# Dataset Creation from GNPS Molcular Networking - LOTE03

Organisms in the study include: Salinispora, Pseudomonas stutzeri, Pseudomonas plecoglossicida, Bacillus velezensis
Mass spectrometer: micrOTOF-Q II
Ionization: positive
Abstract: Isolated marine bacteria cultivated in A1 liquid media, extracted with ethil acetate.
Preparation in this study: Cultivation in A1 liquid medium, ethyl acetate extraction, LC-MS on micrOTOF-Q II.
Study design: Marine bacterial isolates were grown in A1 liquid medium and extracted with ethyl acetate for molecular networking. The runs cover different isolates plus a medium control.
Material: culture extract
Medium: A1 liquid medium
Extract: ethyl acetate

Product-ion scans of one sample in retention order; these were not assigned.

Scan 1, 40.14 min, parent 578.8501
BEGIN PEAKS
105.0597 | 20
109.1034 | 16
301.1516 | 100
311.2548 | 26
345.9315 | 17
393.2870 | 41
394.3668 | 16
399.1946 | 55
400.2825 | 17
557.2744 | 16
END PEAKS

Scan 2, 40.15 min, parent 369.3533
BEGIN PEAKS
91.0446 | 30
105.0917 | 27
121.0974 | 25
286.0223 | 20
301.2086 | 32
308.0710 | 24
331.2802 | 26
355.2597 | 21
367.2401 | 27
369.3490 | 100
END PEAKS

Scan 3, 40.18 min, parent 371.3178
BEGIN PEAKS
101.0608 | 25
103.0468 | 23
130.0397 | 22
257.9410 | 32
293.8809 | 21
298.0352 | 22
306.0221 | 23
329.1740 | 47
347.2205 | 20
369.3387 | 100
END PEAKS

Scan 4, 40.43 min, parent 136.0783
BEGIN PEAKS
91.0442 | 100
92.0269 | 7
92.1033 | 10
100.1293 | 17
120.0500 | 46
END PEAKS

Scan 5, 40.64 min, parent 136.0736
BEGIN PEAKS
79.9270 | 11
90.8759 | 9
91.0479 | 100
120.0459 | 29
END PEAKS

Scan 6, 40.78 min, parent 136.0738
BEGIN PEAKS
58.0641 | 3
90.9687 | 7
91.0484 | 100
91.9128 | 6
92.0426 | 20
END PEAKS

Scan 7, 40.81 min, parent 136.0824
BEGIN PEAKS
91.0450 | 100
92.0497 | 47
110.0759 | 16
120.0392 | 13
END PEAKS

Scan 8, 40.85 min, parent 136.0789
BEGIN PEAKS
90.5843 | 5
91.0483 | 100
91.2559 | 17
91.3320 | 8
91.4370 | 14
91.6221 | 12
92.0486 | 90
92.8535 | 9
93.5015 | 21
96.0892 | 13
END PEAKS

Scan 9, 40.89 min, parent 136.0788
BEGIN PEAKS
91.0473 | 100
92.0538 | 33
94.9933 | 5
114.0714 | 12
120.0398 | 21
END PEAKS

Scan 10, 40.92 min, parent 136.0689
BEGIN PEAKS
91.0480 | 100
91.3069 | 10
91.4427 | 8
91.7682 | 7
92.0602 | 20
92.2110 | 5
120.0416 | 11
END PEAKS

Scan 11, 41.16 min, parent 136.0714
BEGIN PEAKS
90.9483 | 7
91.0470 | 100
92.0675 | 4
119.9325 | 11
120.0481 | 15
END PEAKS

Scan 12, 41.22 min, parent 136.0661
BEGIN PEAKS
91.0466 | 100
92.0565 | 14
101.0421 | 7
120.0421 | 19
END PEAKS

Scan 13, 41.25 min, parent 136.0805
BEGIN PEAKS
82.6520 | 13
91.0481 | 100
92.0653 | 26
92.7335 | 3
120.0418 | 26
END PEAKS

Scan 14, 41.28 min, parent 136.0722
BEGIN PEAKS
91.0467 | 100
91.3870 | 5
91.5714 | 7
94.8044 | 9
105.0991 | 8
120.0371 | 38
120.7371 | 10
END PEAKS

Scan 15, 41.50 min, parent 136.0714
BEGIN PEAKS
90.9323 | 8
91.0477 | 100
92.0521 | 33
120.0380 | 30
END PEAKS

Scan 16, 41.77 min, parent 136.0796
BEGIN PEAKS
90.9982 | 9
91.0516 | 100
92.0606 | 30
END PEAKS

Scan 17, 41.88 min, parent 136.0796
BEGIN PEAKS
77.1153 | 8
90.7548 | 7
91.0486 | 100
91.8414 | 3
92.0485 | 28
93.7268 | 5
118.0609 | 15
118.7325 | 4
END PEAKS

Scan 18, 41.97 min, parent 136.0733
BEGIN PEAKS
91.0475 | 100
92.7896 | 8
93.1982 | 8
93.7285 | 8
100.3016 | 5
120.0397 | 32
END PEAKS

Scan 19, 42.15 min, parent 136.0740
BEGIN PEAKS
62.0805 | 4
90.8937 | 6
90.9827 | 6
91.0509 | 100
92.0499 | 47
92.9726 | 4
120.0397 | 14
END PEAKS

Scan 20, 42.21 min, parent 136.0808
BEGIN PEAKS
91.0461 | 100
92.0484 | 56
92.9560 | 3
120.0347 | 14
END PEAKS

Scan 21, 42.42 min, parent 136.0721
BEGIN PEAKS
90.9435 | 9
91.0478 | 100
92.0521 | 55
93.9684 | 25
94.0665 | 26
120.0335 | 21
END PEAKS

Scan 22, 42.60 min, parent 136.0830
BEGIN PEAKS
91.0467 | 100
94.0530 | 11
119.8947 | 9
120.0336 | 10
END PEAKS

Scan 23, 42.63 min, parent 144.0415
BEGIN PEAKS
98.0021 | 42
99.0219 | 21
100.0199 | 27
112.0200 | 100
113.0326 | 77
126.0278 | 38
127.1619 | 10
END PEAKS

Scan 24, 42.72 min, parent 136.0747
BEGIN PEAKS
67.8370 | 4
91.0461 | 100
92.0453 | 15
120.0267 | 17
END PEAKS

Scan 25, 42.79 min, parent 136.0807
BEGIN PEAKS
90.5720 | 4
91.0466 | 100
91.1563 | 4
91.5036 | 2
92.0485 | 27
101.8096 | 2
125.7989 | 6
END PEAKS

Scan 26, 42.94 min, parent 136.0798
BEGIN PEAKS
90.9609 | 8
91.0500 | 100
92.0566 | 13
93.0235 | 6
93.0688 | 16
95.0458 | 6
115.9779 | 9
120.0398 | 26
END PEAKS

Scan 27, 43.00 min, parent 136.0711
BEGIN PEAKS
91.0460 | 100
92.0499 | 95
93.0707 | 10
94.0801 | 22
106.0647 | 23
120.0299 | 31
END PEAKS

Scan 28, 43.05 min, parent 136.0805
BEGIN PEAKS
90.9982 | 16
91.0471 | 100
92.0539 | 24
95.0574 | 10
107.9999 | 8
108.0736 | 4
120.0370 | 15
END PEAKS

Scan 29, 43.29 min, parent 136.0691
BEGIN PEAKS
91.0451 | 100
92.0455 | 23
93.0283 | 3
120.0451 | 17
END PEAKS

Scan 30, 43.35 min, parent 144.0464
BEGIN PEAKS
112.0145 | 32
113.0249 | 100
113.1205 | 4
113.8552 | 20
117.0665 | 27
126.0300 | 27
END PEAKS

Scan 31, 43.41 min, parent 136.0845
BEGIN PEAKS
91.0470 | 100
91.8790 | 20
92.0582 | 22
93.0520 | 6
120.0423 | 17
END PEAKS

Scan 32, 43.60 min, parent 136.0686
BEGIN PEAKS
89.0248 | 14
91.0467 | 100
92.0538 | 26
93.1195 | 5
95.9495 | 3
125.0420 | 3
END PEAKS

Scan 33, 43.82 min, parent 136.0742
BEGIN PEAKS
91.0472 | 100
91.1319 | 2
91.4801 | 4
92.0472 | 11
98.6391 | 5
110.5712 | 9
120.0446 | 15
END PEAKS

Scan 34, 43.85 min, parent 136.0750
BEGIN PEAKS
91.0474 | 100
92.0514 | 23
94.9118 | 6
109.0823 | 11
END PEAKS

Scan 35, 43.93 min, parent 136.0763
BEGIN PEAKS
90.9922 | 3
91.0510 | 100
92.0502 | 28
120.0487 | 12
136.0795 | 10
END PEAKS

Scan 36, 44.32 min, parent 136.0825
BEGIN PEAKS
91.0467 | 100
92.0407 | 26
96.1208 | 8
120.0299 | 18
END PEAKS

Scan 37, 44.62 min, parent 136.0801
BEGIN PEAKS
91.0481 | 100
92.0454 | 23
117.0540 | 10
END PEAKS

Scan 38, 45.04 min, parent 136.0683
BEGIN PEAKS
90.9481 | 5
91.0461 | 100
92.0485 | 34
94.9664 | 3
END PEAKS
